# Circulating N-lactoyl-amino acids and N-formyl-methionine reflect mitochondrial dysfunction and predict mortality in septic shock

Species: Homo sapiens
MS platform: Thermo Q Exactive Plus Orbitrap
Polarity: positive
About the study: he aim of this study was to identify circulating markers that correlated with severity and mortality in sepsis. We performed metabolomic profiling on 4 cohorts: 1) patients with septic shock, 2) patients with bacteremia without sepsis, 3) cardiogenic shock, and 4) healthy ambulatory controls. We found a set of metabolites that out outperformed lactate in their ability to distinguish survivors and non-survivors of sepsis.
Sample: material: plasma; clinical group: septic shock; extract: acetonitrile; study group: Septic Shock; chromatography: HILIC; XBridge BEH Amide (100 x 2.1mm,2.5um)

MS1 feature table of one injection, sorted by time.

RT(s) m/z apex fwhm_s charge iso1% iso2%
310 161.092 3.9e5 6 - - -
310 184.072 3.2e5 5 - - -
310 96.044 3.1e5 9 - - -
310 581.256 3.0e5 7 - - -
310 442.095 2.7e5 6 - - -
310 158.045 2.6e5 7 - - -
310 340.113 2.4e5 7 - - -
310 102.045 2.3e5 12 - - -
310 205.097 2.3e5 13 - - -
310 298.114 2.3e5 7 - - -
310 239.106 2.0e5 9 - - -
310 99.055 1.9e5 20 - - -
310 109.028 1.8e5 9 - - -
310 386.146 1.7e5 8 - - -
310 133.059 1.6e5 9 - - -
310 294.100 1.6e5 5 - - -
310 328.139 1.3e5 7 - - -
310 216.142 1.3e5 16 - - -
310 451.155 1.2e5 7 - - -
310 786.599 1.1e5 13 - - -
310 118.050 9.1e4 16 - - -
310 761.587 8.5e4 13 - - -
311 126.012 1.1e6 6 - - -
311 326.074 8.1e5 6 1 23 -
311 248.090 7.2e5 6 - - -
311 201.044 6.8e5 6 - - -
311 317.056 6.1e5 14 1 21 -
311 194.118 5.2e5 23 - - -
311 97.028 5.2e5 9 - - -
311 214.118 4.9e5 9 - - -
311 497.127 4.9e5 8 1 28 -
311 151.070 4.3e5 9 1 17 39
311 242.067 4.0e5 14 - - -
311 175.071 3.6e5 8 - - -
311 315.082 3.2e5 7 - - -
311 392.045 2.9e5 5 - - -
311 273.108 2.9e5 6 - - -
311 365.105 2.5e5 6 - - -
311 145.061 2.4e5 6 - - -
311 213.033 2.3e5 6 - - -
311 438.587 2.3e5 10 2 57 -
311 103.511 2.0e5 5 - - -
311 576.301 2.0e5 5 - - -
311 156.022 2.0e5 6 - - -
311 209.062 1.9e5 12 - - -
311 418.044 1.9e5 6 - - -
311 209.083 1.6e5 6 - - -
311 203.114 1.6e5 9 - - -
311 392.166 1.3e5 8 - - -
311 337.142 1.1e5 13 - - -
312 458.201 1.1e6 6 - - -
312 480.088 1.1e6 6 1 22 -
312 162.076 1.0e6 17 - - -
312 477.173 8.8e5 6 - - -
312 463.157 8.0e5 5 1 25 -
312 391.101 7.9e5 14 - - -
312 472.217 7.8e5 5 - - -
312 269.074 6.4e5 6 - - -
312 125.004 4.4e5 6 - - -
312 445.160 3.9e5 21 1 31 -
312 452.009 3.7e5 5 - - -
312 758.568 3.1e5 19 1 46 -
312 246.170 3.1e5 6 - - -
312 390.136 2.7e5 6 - - -
312 345.086 2.4e5 10 - - -
312 396.126 2.2e5 10 - - -
312 272.098 2.1e5 8 - - -
312 163.042 2.0e5 7 - - -
312 782.568 1.8e5 23 1 51 -
312 431.221 1.8e5 7 - - -
312 272.134 1.8e5 8 - - -
312 203.040 1.7e5 12 - - -
312 169.080 1.6e5 7 - - -
312 459.111 1.4e5 5 - - -
312 150.086 1.3e5 12 - - -
312 158.081 1.1e5 14 - - -
312 178.071 1.1e5 9 - - -
312 113.071 7.0e4 20 - - -
313 197.053 1.1e6 6 - - -
313 281.113 1.1e6 6 - - -
313 74.060 7.8e5 8 - - -
313 574.084 7.7e5 6 1 20 -
313 80.049 6.2e5 34 - - -
313 195.038 3.8e5 6 - - -
313 257.074 3.6e5 6 - - -
313 218.139 3.6e5 6 - - -
313 88.039 3.3e5 7 - - -
313 129.066 3.0e5 25 - - -
313 276.070 2.8e5 5 - - -
313 258.119 2.5e5 5 - - -
313 102.055 2.3e5 21 - - -
313 390.105 2.2e5 13 - - -
313 339.037 2.2e5 8 - - -
313 358.063 2.1e5 7 - - -
313 418.156 2.0e5 13 - - -
313 261.088 1.8e5 13 - - -
313 403.141 1.8e5 13 - - -
313 396.042 1.7e5 15 - - -
313 301.118 1.7e5 7 - - -
313 285.117 1.7e5 8 - - -
313 760.583 1.5e5 17 - - -
313 440.116 1.5e5 14 - - -
313 223.081 1.3e5 5 - - -
313 232.118 1.1e5 7 - - -
313 484.130 1.0e5 7 - - -
314 343.063 8.1e5 5 - - -
314 283.140 6.8e5 5 - - -
314 291.118 4.4e5 9 - - -
314 228.084 3.5e5 6 - - -
314 156.077 3.3e5 16 - - -
314 306.106 2.1e5 5 - - -
314 249.085 1.8e5 14 - - -
314 321.081 1.4e5 5 - - -
314 307.026 1.1e5 5 - - -
314 147.089 1.1e5 5 - - -
314 194.102 8.0e4 17 - - -
315 132.077 1.1e6 6 - - -
315 215.139 9.4e5 19 - - -
315 271.092 9.2e5 5 - - -
315 112.050 9.1e5 5 - - -
315 162.112 6.7e5 11 - - -
315 180.069 6.0e5 6 - - -
315 190.107 5.3e5 7 - - -
315 233.063 5.0e5 6 - - -
315 429.132 4.8e5 7 - - -
315 191.103 4.5e5 7 - - -
315 191.017 4.4e5 7 - - -
315 281.099 4.0e5 5 - - -
315 81.045 3.9e5 8 - - -
315 425.195 3.4e5 4 - - -
315 139.050 3.2e5 6 - - -
315 208.118 2.5e5 6 - - -
315 147.113 2.4e5 12 - - -
315 170.092 1.9e5 16 - - -
315 136.062 1.9e5 5 - - -
315 349.150 1.8e5 5 - - -
315 227.139 1.7e5 7 - - -
315 267.120 1.7e5 5 - - -
315 85.040 1.7e5 44 - - -
315 265.104 1.5e5 5 - - -
315 304.157 1.5e5 6 - - -
315 189.123 1.2e5 6 - - -
315 190.144 1.0e5 4 - - -
315 159.113 9.4e4 12 - - -
317 551.169 9.9e5 6 1 26 -
317 208.100 5.9e5 6 - - -
317 285.156 5.7e5 5 - - -
317 262.128 5.4e5 6 - - -
317 100.076 5.3e5 13 - - -
317 188.092 3.6e5 11 - - -
317 334.139 3.4e5 5 - - -
317 258.108 3.2e5 5 - - -
317 268.148 2.2e5 5 - - -
317 213.098 2.0e5 5 - - -
317 162.103 1.7e5 5 - - -
317 170.081 1.0e5 7 - - -
317 244.118 9.3e4 5 - - -
317 246.080 9.2e4 4 - - -
317 213.123 7.9e4 12 - - -
317 101.071 6.6e4 8 - - -
317 259.050 6.3e4 6 - - -
317 74.024 6.2e4 5 - - -
318 593.179 8.9e5 7 1 33 -
318 210.062 4.0e5 6 - - -
318 227.102 3.1e5 7 - - -
318 337.063 3.1e5 5 - - -
318 252.143 2.3e5 8 - - -
318 503.278 2.0e5 6 - - -
318 170.033 1.6e5 5 - - -
318 227.128 1.5e5 7 - - -
318 192.102 1.3e5 10 - - -
318 192.087 1.2e5 8 - - -
318 220.064 9.2e4 4 - - -
318 196.097 7.6e4 5 - - -
318 172.097 7.5e4 7 - - -
318 222.097 6.3e4 5 - - -
318 116.075 6.3e4 5 - - -
319 388.074 1.2e6 7 1 14 9
319 432.064 5.1e5 7 1 14 -
319 173.056 4.2e5 5 - - -
319 230.186 3.7e5 10 1 14 -
319 207.080 2.3e5 5 - - -
319 216.098 2.2e5 6 - - -
319 205.101 1.6e5 5 - - -
319 228.098 1.1e5 5 - - -
319 217.068 8.3e4 5 - - -
320 178.107 7.2e5 6 - - -
320 148.043 6.4e5 5 - - -
320 93.065 2.9e5 5 - - -
320 494.202 2.2e5 5 - - -
320 75.055 1.5e5 20 - - -
320 548.291 1.3e5 5 - - -
320 76.076 8.4e4 6 - - -
320 100.039 6.3e4 7 - - -
320 187.144 5.9e4 5 - - -
321 273.108 1.0e6 5 - - -
321 143.082 9.0e5 5 - - -
321 318.095 3.2e5 6 - - -
321 279.048 2.5e5 6 - - -
321 378.139 1.7e5 5 - - -
321 200.128 8.9e4 5 - - -
323 244.947 8.4e5 6 - - -
323 219.026 7.6e5 6 - - -
323 203.139 4.1e5 5 - - -
323 147.022 1.8e5 5 - - -
323 342.191 1.5e5 5 - - -
323 266.069 1.4e5 5 - - -
323 375.098 1.3e5 7 - - -
323 246.945 1.2e5 7 - - -
324 282.903 5.2e5 6 - - -
324 242.090 2.9e5 5 - - -
325 160.901 1.2e6 9 - - -
325 204.042 8.7e5 5 - - -
325 136.933 8.6e5 14 - - -
325 198.053 8.3e5 5 - - -
325 158.021 7.7e5 6 - - -
325 242.079 5.8e5 8 - - -
325 212.956 2.8e5 9 - - -
325 179.982 2.3e5 6 - - -
325 316.785 2.3e5 6 - - -
325 158.040 1.5e5 14 - - -
325 226.972 1.5e5 5 - - -
325 557.080 1.2e5 5 - - -
325 476.744 1.2e5 5 - - -
325 390.009 1.1e5 7 - - -
325 370.754 8.7e4 7 - - -
325 253.095 6.9e4 5 - - -
326 267.110 1.0e6 14 - - -
326 182.058 7.8e5 6 - - -
326 195.977 5.1e5 5 - - -
326 279.110 4.1e5 14 - - -
326 274.910 3.5e5 9 - - -
326 668.736 3.2e5 13 - - -
326 412.764 3.1e5 18 - - -
326 376.806 2.7e5 8 - - -
326 136.888 2.6e5 10 - - -
326 670.737 2.5e5 6 - - -
326 218.042 2.2e5 7 - - -
326 336.852 2.0e5 14 - - -
326 632.759 1.7e5 8 - - -
326 510.741 1.7e5 14 - - -
326 454.832 1.6e5 7 - - -
326 136.954 1.4e5 13 - - -
326 232.073 1.3e5 6 - - -
326 122.984 1.3e5 5 - - -
326 365.087 1.2e5 8 - - -
326 414.762 1.2e5 6 - - -
326 572.740 1.2e5 14 - - -
326 193.998 1.2e5 6 - - -
326 476.762 1.0e5 6 - - -
326 512.739 9.1e4 5 - - -
326 268.142 8.6e4 5 - - -
326 351.099 6.2e4 5 - - -
327 330.818 1.1e6 15 - - -
327 374.809 7.2e5 15 - - -
327 472.785 6.2e5 14 - - -
327 630.780 3.9e5 14 - - -
327 428.795 3.8e5 8 - - -
327 512.874 3.7e5 7 - - -
327 570.761 3.4e5 9 - - -
327 608.718 3.1e5 7 - - -
327 166.951 2.9e5 9 - - -
327 474.783 2.7e5 14 - - -
327 766.712 2.6e5 10 - - -
327 804.672 2.6e5 8 1 59 79
327 687.725 2.5e5 5 - - -
327 263.002 2.4e5 8 - - -
327 320.876 2.3e5 13 - - -
327 532.806 2.2e5 13 - - -
327 169.961 2.0e5 10 - - -
327 356.855 1.9e5 9 - - -
327 632.782 1.9e5 10 - - -
327 416.895 1.8e5 8 - - -
327 572.760 1.7e5 12 - - -
327 706.695 1.7e5 9 1 47 -
327 355.012 1.2e5 5 - - -
327 222.899 1.2e5 10 - - -
327 634.760 1.1e5 5 - - -
327 574.740 9.5e4 5 - - -
328 122.924 1.1e6 13 - - -
328 334.873 1.1e6 12 - - -
328 180.871 9.6e5 15 - - -
328 628.802 9.4e5 10 1 15 56
328 530.827 9.4e5 10 1 10 38
328 532.844 8.0e5 8 1 13 -
328 318.878 7.8e5 10 - - -
328 112.896 7.4e5 15 - - -
328 862.714 7.2e5 6 1 30 65
328 822.778 7.2e5 6 1 18 72
328 584.814 6.6e5 9 - - -
328 630.823 6.4e5 6 - - -
328 434.867 6.0e5 10 - - -
328 414.897 6.0e5 9 - - -
328 214.084 5.6e5 6 - - -
328 256.982 5.4e5 9 - - -
328 220.901 5.3e5 12 - - -
328 194.905 5.1e5 14 - - -
328 240.072 4.9e5 6 - - -
328 276.850 4.6e5 14 - - -
328 278.028 4.2e5 5 - - -
328 962.689 4.0e5 6 - - -
328 388.860 3.6e5 10 - - -
328 376.825 3.4e5 10 - - -
328 586.812 3.3e5 9 - - -
328 474.802 3.0e5 8 - - -
328 121.923 2.9e5 15 - - -
328 336.872 2.9e5 13 - - -
328 294.879 2.9e5 14 - - -
328 610.850 2.6e5 7 - - -
328 114.893 2.5e5 14 - - -
328 736.713 2.5e5 3 - - -
328 920.754 2.4e5 6 - - -
328 717.743 2.3e5 5 - - -
328 716.747 2.2e5 7 - - -
328 728.800 2.2e5 6 - - -
328 624.749 2.1e5 7 - - -
328 432.851 2.0e5 10 - - -
328 416.855 1.9e5 9 - - -
328 315.984 1.9e5 5 - - -
328 94.933 1.9e5 10 - - -
328 236.903 1.7e5 12 - - -
328 618.769 1.7e5 9 - - -
328 670.757 1.7e5 9 - - -
328 785.699 1.6e5 5 - - -
328 526.772 1.6e5 13 - - -
328 610.717 1.6e5 13 - - -
328 308.849 1.6e5 12 - - -
328 612.809 1.5e5 5 - - -
328 124.923 1.5e5 14 - - -
328 83.222 1.5e5 9 - - -
328 390.858 1.5e5 12 - - -
328 735.715 1.5e5 7 - - -
328 826.775 1.4e5 5 - - -
328 534.804 1.4e5 14 - - -
328 637.739 1.3e5 5 - - -
328 572.780 1.2e5 7 - - -
328 650.785 1.1e5 5 - - -
328 722.725 1.1e5 12 - - -
328 632.802 1.1e5 8 - - -
328 315.878 1.0e5 10 - - -
328 534.824 1.0e5 8 - - -
328 756.679 9.7e4 5 - - -
328 377.087 9.0e4 7 - - -
328 708.826 8.1e4 5 - - -
330 486.837 8.4e5 12 1 17 51
330 960.691 3.6e5 6 - - -
330 110.027 3.0e5 6 - - -
330 265.035 3.0e5 6 - - -
330 185.939 2.7e5 7 - - -
330 138.933 2.4e5 8 - - -
330 922.755 2.2e5 5 - - -
330 514.832 1.7e5 7 - - -
330 514.872 1.1e5 9 - - -
330 123.920 1.0e5 13 - - -
331 207.978 9.8e5 6 - - -
331 557.874 8.5e5 6 - - -
331 234.908 7.8e5 9 - - -
331 234.905 7.4e5 12 - - -
331 655.851 7.0e5 6 - - -
331 459.897 6.9e5 7 - - -
331 176.869 5.9e5 10 - - -
331 138.919 5.5e5 18 - - -
331 332.878 5.4e5 9 - - -
331 698.796 4.5e5 6 - - -
331 756.838 4.3e5 6 - - -
331 559.873 4.3e5 5 - - -
331 401.855 3.7e5 6 - - -
331 600.819 3.3e5 5 - - -
331 84.911 3.0e5 16 - - -
331 796.773 2.9e5 6 - - -
331 660.838 2.6e5 7 - - -
331 138.933 2.5e5 13 - - -
331 758.839 2.4e5 6 - - -
331 86.060 2.2e5 13 - - -
331 98.926 2.2e5 16 - - -
331 662.860 1.8e5 5 - - -
331 221.993 1.7e5 6 - - -
331 753.827 1.6e5 6 - - -
331 695.784 1.5e5 6 - - -
331 305.955 1.4e5 7 - - -
331 634.784 1.3e5 9 - - -
331 178.865 1.2e5 13 - - -
331 683.775 1.1e5 5 - - -
331 189.123 1.1e5 6 - - -
331 209.975 1.1e5 7 - - -
331 403.931 1.0e5 6 - - -
331 182.888 8.9e4 10 - - -
331 434.849 8.3e4 10 - - -
331 79.925 8.1e4 7 - - -
331 588.811 7.5e4 6 - - -
332 295.980 1.0e6 5 - - -
332 393.957 9.9e5 5 - - -
332 690.898 8.7e5 5 - - -
332 404.866 8.4e5 6 - - -
332 224.943 8.2e5 6 - - -
332 592.921 6.3e5 5 - - -
332 494.944 5.2e5 5 - - -
332 502.842 5.2e5 7 - - -
332 687.887 5.1e5 5 - - -
332 319.910 4.6e5 6 - - -
